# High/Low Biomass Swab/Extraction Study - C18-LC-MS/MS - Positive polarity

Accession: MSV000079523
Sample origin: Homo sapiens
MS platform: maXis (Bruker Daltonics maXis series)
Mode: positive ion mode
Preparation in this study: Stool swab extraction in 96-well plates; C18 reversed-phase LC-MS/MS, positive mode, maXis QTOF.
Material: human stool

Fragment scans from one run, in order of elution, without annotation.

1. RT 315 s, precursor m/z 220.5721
质荷比	相对强度
216.9687	479
209.0657	652
199.0287	578
178.9999	462
167.0783	636
164.9776	471
120.0791	487
110.9752	537
105.0347	999
87.0474	479

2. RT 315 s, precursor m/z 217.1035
质荷比	相对强度
217.1031	999
206.0770	183
195.0445	366
178.9972	160
177.9693	170
170.0442	303
162.0564	186
158.0784	206
133.9277	170
105.0334	256

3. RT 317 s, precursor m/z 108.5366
质荷比	相对强度
106.0300	628
97.9911	585
96.0056	514
88.0184	328
87.0048	999

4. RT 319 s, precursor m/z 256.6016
质荷比	相对强度
247.0924	406
245.1461	514
245.0958	390
236.0910	525
227.1238	418
178.0577	547
165.0848	401
159.0033	372
157.0962	372
135.0796	999

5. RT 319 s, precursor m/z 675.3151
质荷比	相对强度
672.8740	97
439.2081	232
438.1934	618
437.2745	128
437.1921	999
380.0406	100
367.2206	89
365.1340	672
337.1048	219
233.0784	90

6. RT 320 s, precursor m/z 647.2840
质荷比	相对强度
630.1203	160
599.9956	160
511.0598	142
498.9920	140
438.1922	243
437.1927	999
399.9256	151
365.1358	188
337.1078	759
105.0363	175

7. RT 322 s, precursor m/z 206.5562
质荷比	相对强度
197.0142	514
195.0465	407
179.0032	421
169.9870	342
160.9921	485
145.0222	464
139.0561	385
129.0325	392
125.9852	999
105.0322	628

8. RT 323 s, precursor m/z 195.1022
质荷比	相对强度
195.0997	526
176.0408	307
172.0540	250
167.0701	999
149.0560	605
146.0560	280
136.0727	846
131.0532	245
125.0866	250
95.0494	250

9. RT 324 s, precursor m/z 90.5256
质荷比	相对强度
88.0217	675
84.9290	90
80.0236	409
79.0196	999

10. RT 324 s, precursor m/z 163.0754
质荷比	相对强度
163.0773	999
151.0672	210
143.9968	337
143.9133	181
139.9808	518
129.9969	185
128.9901	181
125.9888	189
106.0400	247
105.0331	728

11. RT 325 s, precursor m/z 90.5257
质荷比	相对强度
90.5261	327
88.5303	293
88.0227	999
79.1687	85
79.0169	672

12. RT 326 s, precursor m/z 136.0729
质荷比	相对强度
136.0744	999
124.0467	307
101.9487	227
97.0290	69
93.0711	238

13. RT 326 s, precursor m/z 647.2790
质荷比	相对强度
581.3492	141
516.3047	156
474.2706	174
438.1904	303
437.1916	421
432.2459	177
343.7133	144
337.1037	999
233.1286	174
209.0184	164

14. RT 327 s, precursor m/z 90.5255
质荷比	相对强度
88.0724	206
88.0238	857
87.9995	451
82.0749	84
79.0162	999

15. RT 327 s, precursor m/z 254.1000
质荷比	相对强度
254.1005	823
252.0865	411
231.1082	405
225.0760	372
224.1552	333
210.0228	359
172.1019	999
165.0899	333
115.1139	405
84.9583	346

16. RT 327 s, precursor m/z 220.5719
质荷比	相对强度
219.0675	577
218.0652	672
215.0050	474
209.0673	999
185.1214	508
174.9452	612
163.1008	646
141.0584	491
105.0345	568
101.9528	465

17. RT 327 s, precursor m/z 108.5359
质荷比	相对强度
106.0299	999
104.0148	659
97.0281	443
96.0074	528
88.0221	565

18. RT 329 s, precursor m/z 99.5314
质荷比	相对强度
97.0271	892
90.9807	999
87.0029	910
83.8733	89

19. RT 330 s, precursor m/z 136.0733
质荷比	相对强度
136.0744	999
124.0704	48
107.0745	72
105.0495	179

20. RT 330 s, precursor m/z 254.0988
质荷比	相对强度
254.1007	999
239.1443	565
222.0557	603
217.0799	669
215.0663	565
213.0679	603
181.0512	641
172.0966	867
165.1333	565
134.9050	613

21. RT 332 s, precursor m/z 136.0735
质荷比	相对强度
136.0729	999
120.0552	371
113.9650	258
109.0670	402
104.0351	270
98.9836	377
95.0805	295
89.8955	314

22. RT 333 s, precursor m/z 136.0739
质荷比	相对强度
136.0732	999
133.0594	361
125.0357	271
117.9622	289
97.9911	373

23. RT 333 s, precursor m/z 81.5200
质荷比	相对强度
79.5159	237
79.0173	999

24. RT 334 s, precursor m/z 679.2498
质荷比	相对强度
515.3751	43
366.1398	180
365.1364	999
338.1110	160
337.1053	586
304.0410	45
294.1490	44
285.1183	59
283.8776	49
123.0825	44

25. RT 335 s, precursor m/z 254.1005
质荷比	相对强度
243.1085	353
238.0665	262
235.0696	267
230.0018	285
221.1561	312
193.0605	258
172.0971	999
163.0744	307
161.8743	312
105.0353	285

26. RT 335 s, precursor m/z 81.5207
质荷比	相对强度
79.0170	999

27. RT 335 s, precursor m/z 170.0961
质荷比	相对强度
170.0958	999
164.9802	102
164.0468	77
150.0160	98
145.0272	63
129.9760	190
109.1003	114
107.0849	81
100.9895	79
92.0459	146

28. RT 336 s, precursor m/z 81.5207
质荷比	相对强度
81.5229	845
79.0152	999

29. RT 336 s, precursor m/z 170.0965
质荷比	相对强度
170.0969	999
156.0862	118
155.0645	132
151.0430	145
145.9974	128
142.0686	150
114.1200	108
112.0817	112
92.0478	140
81.8769	112

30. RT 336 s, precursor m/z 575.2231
质荷比	相对强度
516.1696	149
470.0416	162
417.0712	146
366.1929	171
365.1335	468
349.0419	149
337.1509	168
337.1056	999
287.0586	249
261.1079	493

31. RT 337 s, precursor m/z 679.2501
质荷比	相对强度
366.1397	196
365.1362	999
339.1027	71
338.1060	125
337.1042	579

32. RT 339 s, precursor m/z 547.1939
质荷比	相对强度
545.3368	545
507.0183	487
495.1976	370
426.9796	428
415.0556	357
341.2483	357
338.1068	603
337.1042	999
336.8078	376
233.0851	396

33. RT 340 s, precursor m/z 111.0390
质荷比	相对强度
109.0359	369
100.0248	452
99.0133	401
97.0281	407
91.0263	369
90.0068	299
88.0230	999
87.0017	388
79.0176	407
77.9967	305

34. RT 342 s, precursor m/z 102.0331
质荷比	相对强度
102.0311	135
97.0281	220
91.0274	97
88.0224	939
84.9583	89
79.0174	999
78.8930	77

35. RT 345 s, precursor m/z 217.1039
质荷比	相对强度
217.1052	999
204.0584	267
197.0143	301
196.1279	349
195.0448	378
184.0060	276
160.9901	330
115.0756	301
105.0324	572
97.9911	267

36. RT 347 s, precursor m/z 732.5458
质荷比	相对强度
732.5455	999
715.5073	539
523.1175	411
377.0353	446
291.2509	510
220.9314	411
175.1373	609
160.9918	425
157.1237	432
131.0852	397

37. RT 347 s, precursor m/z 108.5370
质荷比	相对强度
107.0231	897
98.0265	610
97.9872	694
96.0114	999

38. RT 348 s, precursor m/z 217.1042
质荷比	相对强度
217.1046	999
215.0169	208
207.0658	255
205.1277	233
186.1197	237
173.1041	241
170.1142	215
152.0465	233
116.0031	266
105.0334	449

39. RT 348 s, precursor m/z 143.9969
质荷比	相对强度
143.9961	999
131.9620	478
129.0263	543
125.9822	449
122.0346	507
120.9848	420
105.0311	348
104.0081	413
103.0498	340
97.1152	326

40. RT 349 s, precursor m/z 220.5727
质荷比	相对强度
209.0645	466
204.1860	358
203.1277	366
180.1159	425
160.9930	807
151.1112	466
119.1027	400
105.0345	999
97.9890	350
88.9553	383

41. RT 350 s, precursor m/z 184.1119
质荷比	相对强度
184.1115	999
180.0171	420
173.0387	356
167.0731	375
163.0374	395
143.9962	388
142.9729	375
126.9974	375
125.0712	369
97.9919	363

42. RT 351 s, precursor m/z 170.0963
质荷比	相对强度
170.0992	999
161.9906	309
159.0861	365
151.9361	286
148.0137	270
143.1084	471
136.0783	281
127.9852	298
111.0464	292
93.0615	337

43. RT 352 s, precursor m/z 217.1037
质荷比	相对强度
217.1038	999
215.0226	214
195.0531	609
188.9717	319
183.0928	285
175.9328	247
160.9903	228
158.0841	233
113.9819	262
105.0344	266

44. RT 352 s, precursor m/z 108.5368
质荷比	相对强度
99.9949	999
97.1329	304
97.0271	984
89.9633	680
87.0047	680

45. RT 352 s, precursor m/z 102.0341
质荷比	相对强度
100.0319	70
97.0277	189
92.0287	48
91.0285	81
88.0232	999
87.9662	58
84.9576	83
82.0191	51
80.0130	70
79.0174	603

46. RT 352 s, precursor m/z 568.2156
质荷比	相对强度
551.2190	254
539.1586	266
529.0638	234
511.7343	262
487.2658	226
361.9440	314
338.1278	238
337.1044	999
279.0841	230
254.0950	238

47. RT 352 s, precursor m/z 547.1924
质荷比	相对强度
470.9814	144
431.8781	125
419.1646	119
409.0582	146
399.2776	115
371.1745	113
356.9720	158
338.1106	210
337.1036	999
223.0226	113

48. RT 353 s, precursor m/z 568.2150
质荷比	相对强度
448.3023	421
398.2295	380
365.1422	999
341.0278	339
338.1444	333
337.1020	777
263.0786	321
254.1022	771
225.1088	502
172.0990	438

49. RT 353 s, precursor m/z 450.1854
质荷比	相对强度
418.4851	409
410.0721	383
399.4564	363
337.1040	999
323.2410	519
315.1543	422
300.3598	389
279.0508	513
149.0968	441
109.0732	363

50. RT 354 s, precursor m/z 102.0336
质荷比	相对强度
100.0328	276
88.0225	689
84.9607	272
82.0246	196
79.0174	999

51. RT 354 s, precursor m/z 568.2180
质荷比	相对强度
490.8847	427
472.0957	427
467.2311	434
466.2303	427
443.1064	427
365.2158	462
365.1362	531
338.1075	496
337.1073	999
117.0161	413

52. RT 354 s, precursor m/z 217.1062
质荷比	相对强度
217.1057	999
204.1380	333
203.0713	386
198.1322	456
197.0120	345
195.0547	421
105.0338	865
101.0555	374
87.0439	356
77.0374	333

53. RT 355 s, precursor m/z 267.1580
质荷比	相对强度
267.1583	999
254.1269	370
231.0994	370
222.1122	351
221.1472	407
212.1375	339
209.0992	426
185.0701	333
171.1244	358
130.9988	370

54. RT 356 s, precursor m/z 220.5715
质荷比	相对强度
218.0713	541
218.0508	593
209.0675	500
197.0172	999
193.0522	510
179.0877	656
173.0492	541
162.9930	708
161.0028	677
134.0635	458

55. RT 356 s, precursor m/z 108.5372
质荷比	相对强度
100.5265	999
100.0228	634
98.5134	646
98.0128	451
97.5174	865
89.5019	292

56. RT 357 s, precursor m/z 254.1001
质荷比	相对强度
254.1008	679
221.0792	368
217.0771	311
208.0941	301
195.0972	387
194.0812	583
193.0218	301
186.1264	378
172.0987	999
135.9763	354

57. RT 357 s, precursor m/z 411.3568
质荷比	相对强度
411.3599	999
377.3234	154
370.2866	159
352.1503	159
291.0235	148
256.0130	181
249.9196	200
243.1022	145
95.0825	162
91.0111	173

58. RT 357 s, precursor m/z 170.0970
质荷比	相对强度
170.0958	999
167.0885	198
158.0696	216
155.0471	231
154.0881	144
151.0552	220
139.0351	238
133.0318	224
125.9666	170
87.0445	231

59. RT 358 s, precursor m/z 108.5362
质荷比	相对强度
98.0127	842
96.9331	614
91.0547	999

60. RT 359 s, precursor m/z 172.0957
质荷比	相对强度
170.0519	872
152.9524	809
147.0357	745
137.1007	999
132.0029	872
130.1558	380
125.9844	634
114.0901	983
93.0385	872

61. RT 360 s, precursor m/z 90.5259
质荷比	相对强度
89.0191	282
88.0235	701
87.0010	246
79.0169	999

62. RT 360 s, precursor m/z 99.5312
质荷比	相对强度
97.0271	856
90.0104	269
88.0210	999
79.0131	554

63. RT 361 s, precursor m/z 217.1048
质荷比	相对强度
217.1055	999
204.0584	462
201.0703	259
195.0550	412
188.0491	263
182.0907	308
180.0014	278
140.0544	259
105.0324	283
93.9594	249

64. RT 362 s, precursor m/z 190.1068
质荷比	相对强度
190.1048	999
187.1260	770
175.1189	614
174.9795	687
173.0779	645
166.9883	958
160.9926	666
152.0366	677
148.0984	562
106.0381	708

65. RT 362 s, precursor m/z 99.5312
质荷比	相对强度
98.0207	367
98.0069	596
97.0299	623
96.0134	944
95.9647	477
88.0215	550
87.0059	889
82.0138	275
79.0137	999

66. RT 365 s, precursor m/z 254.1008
质荷比	相对强度
254.1020	615
237.2195	238
230.1513	246
212.0766	238
194.0796	392
172.0976	999
139.1158	238
135.0806	215
111.1239	254
84.0701	223

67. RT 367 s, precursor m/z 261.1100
质荷比	相对强度
261.1128	999
239.2362	104
228.9099	110
225.1026	129
219.0408	121
218.1208	121
201.1940	104
197.0112	123
183.0979	148
183.0091	129

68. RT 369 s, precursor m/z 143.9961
质荷比	相对强度
131.9676	694
126.9996	971
125.9889	694
121.9678	638
117.9837	999
105.0678	708
104.0107	846
103.9514	777
103.0498	666
100.0267	888

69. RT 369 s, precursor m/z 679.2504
质荷比	相对强度
367.1378	43
366.1380	340
365.1357	999
339.1132	43
338.1060	71
337.1053	400

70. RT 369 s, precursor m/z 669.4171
质荷比	相对强度
669.4186	999
666.4982	66
597.3337	74
568.3365	54
566.1251	70
521.9722	57
441.9813	52
288.1545	50
223.1356	70
200.0961	70

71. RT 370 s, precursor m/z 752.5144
质荷比	相对强度
752.5121	999
595.9558	215
560.6039	242
479.0458	273
353.2281	208
343.1978	222
233.0742	201
177.1136	201
105.0434	218
91.0586	201

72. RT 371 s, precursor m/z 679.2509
质荷比	相对强度
366.1398	234
365.1352	999
338.1084	109
337.1068	453

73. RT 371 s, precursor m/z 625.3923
质荷比	相对强度
625.3909	999
622.4534	171
553.2657	100
429.8398	101
400.0928	112
381.0610	115
365.1350	110
355.2764	103
234.2017	121
177.9693	103

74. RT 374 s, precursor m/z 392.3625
质荷比	相对强度
392.3599	999
376.3468	84
350.1773	96
349.3524	273
249.1656	81
210.9400	87
209.2053	127
192.1718	84
163.1083	100
149.0264	91

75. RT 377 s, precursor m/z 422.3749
质荷比	相对强度
422.3746	999
406.4849	457
393.3488	542
377.3145	920
376.3189	842
350.3878	485
321.2189	421
320.3322	421
239.0337	428
163.0755	435

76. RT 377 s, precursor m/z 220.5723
质荷比	相对强度
209.0681	751
208.9841	386
197.0074	861
180.1348	407
175.0952	365
160.9865	324
131.0829	365
122.1006	331
105.0327	999
96.0660	413

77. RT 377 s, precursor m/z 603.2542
质荷比	相对强度
563.4271	249
562.6439	265
390.0671	232
367.1370	232
366.1452	232
365.1358	999
337.1327	241
337.0988	322
261.1096	526
254.1015	241

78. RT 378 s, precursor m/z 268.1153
质荷比	相对强度
254.1843	869
215.1484	869
204.1383	883
186.1132	984
172.2031	810
172.0987	984
151.9780	869
105.0334	999
101.0956	898
95.0875	970

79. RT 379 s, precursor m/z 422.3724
质荷比	相对强度
422.3729	999
376.3211	535
365.1328	260
359.1737	227
348.3334	197
341.2711	260
339.2283	252
331.2142	301
307.9297	204
260.0471	208

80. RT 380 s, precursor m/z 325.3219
质荷比	相对强度
323.6686	863
285.2786	969
284.1602	924
270.0811	833
246.1563	969
245.0471	954
209.1311	863
196.1700	999
153.1716	847
137.1336	924

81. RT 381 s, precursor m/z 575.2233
质荷比	相对强度
495.1447	235
422.0886	214
365.2538	358
365.1335	999
362.9624	217
337.1085	597
333.3868	203
277.2108	181
261.1128	666
233.0762	195

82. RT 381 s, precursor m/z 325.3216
质荷比	相对强度
325.3209	999
302.6835	277
283.1176	249
266.9660	294
252.0804	232
228.1469	281
225.0583	241
209.9222	253
159.0034	294
117.0677	257

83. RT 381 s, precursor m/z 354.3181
质荷比	相对强度
354.3228	999
333.1945	768
331.3010	836
313.2233	557
311.1964	691
293.2664	576
130.0856	586
129.0784	538
113.0774	567
102.0412	605

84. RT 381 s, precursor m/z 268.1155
质荷比	相对强度
268.1177	859
254.1396	736
238.0879	999
231.1357	859
204.1380	789
186.1136	964
185.0836	806
172.0959	789
131.0875	946
102.0191	981

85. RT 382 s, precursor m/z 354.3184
质荷比	相对强度
354.3206	832
314.2867	899
297.2833	999
292.1880	949
263.2722	899
213.1695	832
193.1654	865
168.1335	965
145.1026	899
114.0945	816

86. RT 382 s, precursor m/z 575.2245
质荷比	相对强度
538.2541	152
366.1399	254
365.1359	999
338.1019	157
338.0056	168
337.1093	471
335.1387	154
296.0511	168
261.1071	763
255.0499	160

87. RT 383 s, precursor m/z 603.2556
质荷比	相对强度
577.1194	256
574.1048	280
566.3661	354
506.5617	330
389.0899	280
365.1379	999
262.1137	330
233.0741	340
123.1155	295
89.0792	285

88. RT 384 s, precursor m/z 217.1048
质荷比	相对强度
217.1035	999
199.0174	327
197.0154	460
195.0518	266
194.0867	339
193.9482	291
163.1135	345
105.0366	460
91.0528	266
90.9732	266

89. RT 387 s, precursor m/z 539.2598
质荷比	相对强度
510.0089	279
507.5053	266
498.9966	291
475.0464	262
463.0546	270
365.1349	266
337.1291	275
337.0963	620
261.1571	283
261.1087	999

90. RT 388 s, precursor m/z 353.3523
质荷比	相对强度
353.3500	999
351.3401	379
331.3352	405
331.2985	704
285.1686	373
273.9104	368
247.0800	358
198.0202	352
179.0078	326
172.0932	405

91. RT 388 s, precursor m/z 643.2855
质荷比	相对强度
592.7130	143
512.4227	194
368.3553	203
367.1522	160
366.1400	174
365.1356	999
301.1406	135
204.7719	196
177.1744	133
97.0663	133

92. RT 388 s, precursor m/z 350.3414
质荷比	相对强度
350.3424	999
334.3044	174
308.0896	215
288.9211	166
278.0919	152
271.2679	185
249.0434	152
224.0601	179
167.0294	168
162.8927	171

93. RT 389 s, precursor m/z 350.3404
质荷比	相对强度
350.3432	999
333.2996	166
329.1781	108
309.0989	104
224.2010	111
212.0939	92
207.1715	94
172.0958	101
160.9850	99
109.1042	135

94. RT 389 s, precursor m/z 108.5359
质荷比	相对强度
98.0127	999

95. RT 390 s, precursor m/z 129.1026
质荷比	相对强度
129.1026	999
86.0965	97

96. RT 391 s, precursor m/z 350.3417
质荷比	相对强度
350.3428	999
348.0803	95
333.2974	94
303.1816	105
291.1862	94
248.9994	89
151.1002	124
139.1054	89
95.0843	94
89.0585	103

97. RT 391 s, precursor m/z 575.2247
质荷比	相对强度
519.4856	360
377.0042	303
366.0976	322
365.1381	810
359.2596	350
339.1067	322
338.1097	497
337.1080	999
301.1408	379
261.1105	568

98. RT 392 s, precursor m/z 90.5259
质荷比	相对强度
88.0781	83
88.0234	999
79.0167	319

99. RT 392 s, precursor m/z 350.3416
质荷比	相对强度
350.3456	999
348.2474	116
321.3201	124
238.1124	116
237.2174	129
235.0360	140
233.0681	113
220.8752	122
197.0338	133
125.1334	135

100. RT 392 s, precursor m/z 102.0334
质荷比	相对强度
97.0278	324
89.0267	230
88.0231	999
83.9352	240
83.0469	149
82.0235	209
80.0148	196
79.9490	54
79.0185	655

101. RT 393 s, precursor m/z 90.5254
质荷比	相对强度
88.0217	999
86.8954	184
79.0152	492
77.0933	108

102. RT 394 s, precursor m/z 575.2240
质荷比	相对强度
534.3271	164
366.1372	334
365.1334	568
337.1105	999
288.2457	189
261.1082	292
257.1118	200
233.0773	164
225.0911	203
205.0395	200

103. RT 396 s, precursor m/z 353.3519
质荷比	相对强度
353.3525	999
351.3517	330
331.3015	314
313.2856	192
251.7396	258
229.0487	198
137.1380	223
99.1201	226
99.0607	217
97.1026	198

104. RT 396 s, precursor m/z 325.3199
质荷比	相对强度
325.3201	999
323.2563	772
322.9566	369
303.2164	358
289.9832	460
282.3086	358
275.1193	403
212.1422	386
141.0184	346
89.9954	465

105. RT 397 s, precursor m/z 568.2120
质荷比	相对强度
493.9553	288
463.1593	288
407.0664	288
365.1452	348
341.4100	303
338.1071	760
337.1073	999
265.2665	308
254.0984	393
89.0623	313

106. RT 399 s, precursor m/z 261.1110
质荷比	相对强度
261.1133	999
238.0356	91
233.2046	74
233.1651	89
204.1123	93
182.0826	78
153.0901	84
135.0158	128
102.9691	64
98.0796	113

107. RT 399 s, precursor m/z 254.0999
质荷比	相对强度
254.0985	648
216.9598	201
209.0666	228
194.0811	201
173.1017	220
172.0986	999
163.0751	247
143.0014	197
107.0889	201
105.0291	220

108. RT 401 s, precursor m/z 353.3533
质荷比	相对强度
353.3529	999
351.2134	218
350.4176	153
332.3126	175
331.3073	175
301.0634	169
214.0733	150
196.9697	150
111.0631	158
75.0264	158

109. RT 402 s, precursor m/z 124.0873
质荷比	相对强度
124.0871	999
122.0217	45

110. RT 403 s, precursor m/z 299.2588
质荷比	相对强度
299.2632	811
283.1692	584
257.2476	556
239.2356	999
200.0538	537
173.1564	556
172.1089	650
158.0347	537
154.0831	622
109.1002	698

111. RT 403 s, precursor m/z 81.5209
质荷比	相对强度
79.6631	573
79.5176	852
79.0167	999
78.1320	868

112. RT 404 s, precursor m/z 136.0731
质荷比	相对强度
136.0765	999
106.6593	40
101.6759	40

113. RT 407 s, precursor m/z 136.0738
质荷比	相对强度
136.0762	999
92.0230	417

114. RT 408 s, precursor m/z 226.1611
质荷比	相对强度
226.1593	999
221.1560	203
208.0768	210
197.1566	220
187.0634	210
178.0833	206
176.1201	189
162.0093	217
126.1028	203
95.0805	210

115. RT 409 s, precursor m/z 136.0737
质荷比	相对强度
136.0755	999
124.0371	318

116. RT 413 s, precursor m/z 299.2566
质荷比	相对强度
281.2529	579
229.0716	570
224.1312	681
216.1140	588
172.0982	560
167.1422	607
144.9862	523
111.1195	999
109.1000	700
95.0862	570

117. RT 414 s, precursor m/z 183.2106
质荷比	相对强度
169.0885	897
154.0656	410
141.9547	384
116.9686	546
113.9669	435
109.1125	598
105.0310	401
101.9547	538
97.9687	999
85.1019	606

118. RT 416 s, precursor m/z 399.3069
质荷比	相对强度
378.1675	967
299.0592	951
216.9396	919
212.0825	951
206.1599	999
136.0761	886
113.1325	886
105.0313	886
97.1036	967
96.0582	951
